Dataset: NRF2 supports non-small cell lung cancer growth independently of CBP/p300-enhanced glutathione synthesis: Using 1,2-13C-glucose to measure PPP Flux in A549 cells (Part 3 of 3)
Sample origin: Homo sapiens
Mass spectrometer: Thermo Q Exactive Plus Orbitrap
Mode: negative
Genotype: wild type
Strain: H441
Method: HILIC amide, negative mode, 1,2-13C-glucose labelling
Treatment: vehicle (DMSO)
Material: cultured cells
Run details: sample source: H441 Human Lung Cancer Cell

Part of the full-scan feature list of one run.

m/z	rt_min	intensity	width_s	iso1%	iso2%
73.019	3.49	3.4e5	9	-	-
83.024	3.49	3.0e5	7	-	-
383.046	3.49	8.6e5	6	-	-
132.057	3.50	5.2e5	3	-	-
451.034	3.50	3.2e5	6	-	-
123.901	3.51	2.8e6	3	-	-
127.000	3.51	2.5e6	3	-	-
130.050	3.51	1.5e6	4	7	-
87.008	3.51	1.0e6	4	-	-
135.067	3.51	6.5e5	4	-	-
88.039	3.51	5.0e5	4	-	-
177.956	3.52	4.3e5	10	-	-
163.051	3.52	3.7e5	4	-	-
115.030	3.52	3.6e5	4	-	-
111.019	3.52	1.6e6	11	-	-
125.899	3.52	9.9e5	2	-	-
71.013	3.52	8.8e5	10	-	-
75.008	3.52	6.8e5	23	-	-
337.906	3.52	5.8e5	14	-	-
117.018	3.52	3.4e5	3	-	-
179.055	3.53	3.6e6	6	-	-
273.101	3.53	3.1e6	6	12	-
132.867	3.53	9.1e5	5	-	-
324.993	3.53	6.4e5	12	-	-
161.045	3.53	6.2e5	4	-	-
339.904	3.53	5.1e5	3	-	-
337.013	3.53	4.1e5	5	-	-
181.062	3.53	1.8e6	5	8	-
135.049	3.53	5.0e5	6	-	-
136.862	3.53	4.0e5	1	-	-
101.023	3.53	5.9e5	11	-	-
143.034	3.53	4.3e5	4	-	-
128.958	3.54	3.9e6	1	-	-
145.050	3.54	1.2e6	2	-	-
242.101	3.54	6.3e5	2	-	-
244.108	3.54	4.0e5	1	-	-
248.960	3.54	3.4e5	6	-	-
179.963	3.54	3.3e5	2	-	-
125.035	3.54	3.1e5	8	-	-
180.059	3.54	3.5e5	3	-	-
248.962	3.54	3.2e5	6	-	-
219.018	3.55	3.4e6	2	8	29
217.012	3.55	2.9e6	2	14	5
142.974	3.55	2.3e6	1	-	-
198.074	3.55	8.6e5	2	-	-
180.972	3.55	3.9e5	2	-	-
264.934	3.55	5.2e5	2	-	-
130.962	3.56	5.7e5	1	-	-
174.992	3.57	3.3e6	4	4	8
280.908	3.57	2.7e6	5	6	16
340.909	3.57	7.1e5	3	-	-
342.915	3.57	4.0e5	3	-	-
364.870	3.57	1.9e6	5	6	24
448.831	3.57	1.1e6	4	12	29
120.927	3.57	6.2e5	4	-	-
90.027	3.58	2.8e6	2	-	-
196.946	3.58	1.3e6	6	-	-
462.847	3.58	8.8e5	4	-	-
187.001	3.58	3.8e5	4	-	-
508.831	3.58	3.8e5	2	-	-
424.870	3.58	5.0e5	3	-	-
616.754	3.58	4.9e5	3	-	-
286.854	3.58	4.5e5	3	-	-
630.770	3.58	4.1e5	4	-	-
552.764	3.58	4.0e5	3	-	-
562.782	3.59	4.3e6	2	9	42
632.728	3.59	2.4e6	2	10	53
118.930	3.59	1.8e6	4	-	-
408.875	3.59	1.8e6	3	9	38
378.886	3.59	1.2e6	5	7	19
294.924	3.59	1.0e6	5	-	-
156.990	3.59	9.0e5	4	-	-
660.760	3.59	8.4e5	2	-	-
532.793	3.59	8.3e5	4	11	38
578.796	3.59	7.3e5	2	-	-
730.706	3.59	6.8e5	3	-	-
384.840	3.59	6.2e5	2	-	-
744.721	3.59	4.9e5	2	-	-
732.703	3.59	4.4e5	2	-	-
210.962	3.59	4.1e5	5	-	-
468.802	3.59	3.8e5	2	-	-
566.779	3.59	3.8e5	2	-	-
590.814	3.59	3.6e5	2	-	-
814.666	3.59	3.4e5	2	-	-
636.725	3.59	3.3e5	2	-	-
226.936	3.59	2.4e6	3	6	16
646.744	3.59	1.9e6	3	13	63
492.837	3.59	1.8e6	2	10	28
324.914	3.59	1.5e6	3	-	-
576.798	3.59	1.3e6	3	-	-
716.690	3.59	8.3e5	3	22	64
546.808	3.59	7.4e5	4	-	-
300.878	3.59	5.2e5	2	-	-
662.758	3.59	3.8e5	2	-	-
370.815	3.59	3.2e5	4	-	-
381.972	3.60	3.3e5	4	-	-
214.048	3.60	3.0e6	5	9	8
114.935	3.62	1.3e6	7	-	-
111.019	3.62	1.3e6	1	-	-
129.007	3.62	5.2e5	3	-	-
198.074	3.62	4.4e5	2	-	-
130.930	3.63	1.5e6	4	-	-
132.928	3.63	6.3e5	4	-	-
302.065	3.63	1.5e6	2	10	9
249.977	3.64	7.3e5	16	-	-
289.102	3.65	1.8e6	2	15	5
111.019	3.65	1.7e6	2	-	-
371.047	3.65	6.6e5	2	19	9
333.092	3.65	3.1e5	2	20	-
89.940	3.65	4.0e5	4	-	-
119.034	3.65	3.4e5	3	-	-
132.057	3.66	1.9e6	1	18	25
135.067	3.66	2.7e6	2	-	-
214.012	3.66	5.2e5	2	-	-
198.038	3.66	3.9e5	2	-	-
88.039	3.67	1.9e6	3	4	18
159.018	3.67	5.0e5	4	-	-
125.023	3.67	4.7e5	9	-	-
111.019	3.67	1.9e6	8	-	-
263.097	3.67	4.8e5	4	15	-
389.058	3.67	3.9e5	2	19	-
307.112	3.68	2.8e6	2	15	-
71.013	3.68	1.7e6	2	-	-
101.023	3.68	1.0e6	3	-	-
225.061	3.68	8.8e5	8	-	-
157.011	3.68	8.5e5	7	-	-
189.040	3.68	6.7e5	2	9	-
229.134	3.68	3.8e5	2	13	84
312.121	3.68	3.1e5	5	25	-
215.032	3.68	5.2e5	4	-	-
310.115	3.68	4.2e5	5	-	-
271.095	3.69	1.8e6	4	11	-
269.088	3.69	1.7e6	4	14	-
273.101	3.69	5.8e5	4	13	-
162.067	3.69	3.1e5	1	-	-
179.055	3.69	5.0e6	6	9	-
181.062	3.69	2.5e6	5	7	5
119.034	3.69	1.4e6	2	-	-
161.045	3.69	9.7e5	6	10	-
143.034	3.69	8.8e5	3	7	-
73.019	3.69	5.2e5	5	-	-
103.030	3.69	3.5e5	6	-	-
71.013	3.70	2.1e6	3	-	-
113.023	3.70	1.8e6	5	11	-
309.113	3.70	9.3e5	2	-	-
115.030	3.70	8.9e5	6	-	-
131.034	3.70	4.6e5	6	-	-
145.041	3.70	3.3e5	6	-	-
114.935	3.70	1.5e6	1	-	-
144.972	3.70	9.4e5	1	-	-
217.119	3.70	8.5e5	2	14	-
163.051	3.70	5.0e5	6	-	-
88.003	3.71	7.4e5	1	-	-
214.030	3.71	6.6e5	1	-	-
144.066	3.71	4.0e5	4	-	-
152.995	3.72	1.2e6	2	-	-
212.023	3.72	9.2e5	2	10	-
137.035	3.72	5.0e5	3	-	-
266.088	3.72	4.4e5	3	-	-
88.003	3.72	2.5e6	2	-	-
75.007	3.72	2.2e6	1	3	-
119.034	3.72	1.9e6	3	-	-
116.927	3.72	1.3e6	2	-	-
148.051	3.72	1.2e6	1	-	-
115.039	3.72	7.5e5	12	10	19
212.004	3.72	6.0e5	2	-	-
143.034	3.72	5.6e5	2	-	-
143.070	3.72	4.4e5	15	-	-
211.001	3.72	3.7e5	2	-	-
171.965	3.72	3.4e5	2	-	-
130.930	3.72	3.2e5	2	-	-
177.040	3.72	3.0e5	3	-	-
114.935	3.73	2.7e6	3	3	47
129.055	3.73	6.0e5	18	-	-
102.018	3.73	5.9e5	2	-	-
213.008	3.73	4.7e5	2	-	-
255.072	3.73	4.0e5	2	13	-
215.014	3.73	3.3e5	3	-	-
121.028	3.73	3.8e5	13	-	-
121.041	3.74	2.9e6	3	5	-
209.066	3.74	3.8e5	7	-	-
116.034	3.74	2.3e6	3	6	15
75.008	3.74	2.2e6	2	-	-
328.107	3.74	1.3e6	4	-	-
230.007	3.74	1.0e6	3	9	17
326.109	3.74	9.8e5	2	19	-
228.049	3.74	7.5e5	3	-	-
330.114	3.74	6.5e5	4	19	-
328.116	3.74	6.1e5	2	-	-
274.034	3.74	3.6e5	2	-	-
74.023	3.74	1.4e6	2	-	-
214.033	3.74	1.3e6	3	8	16
98.024	3.74	1.3e6	3	6	17
331.055	3.74	8.1e5	2	14	48
244.023	3.74	5.9e5	3	10	-
104.034	3.74	5.0e5	2	-	-
315.081	3.74	4.3e5	2	-	-
258.060	3.74	3.2e5	2	-	-
320.092	3.75	3.4e5	4	-	-
71.013	3.75	1.1e6	2	-	-
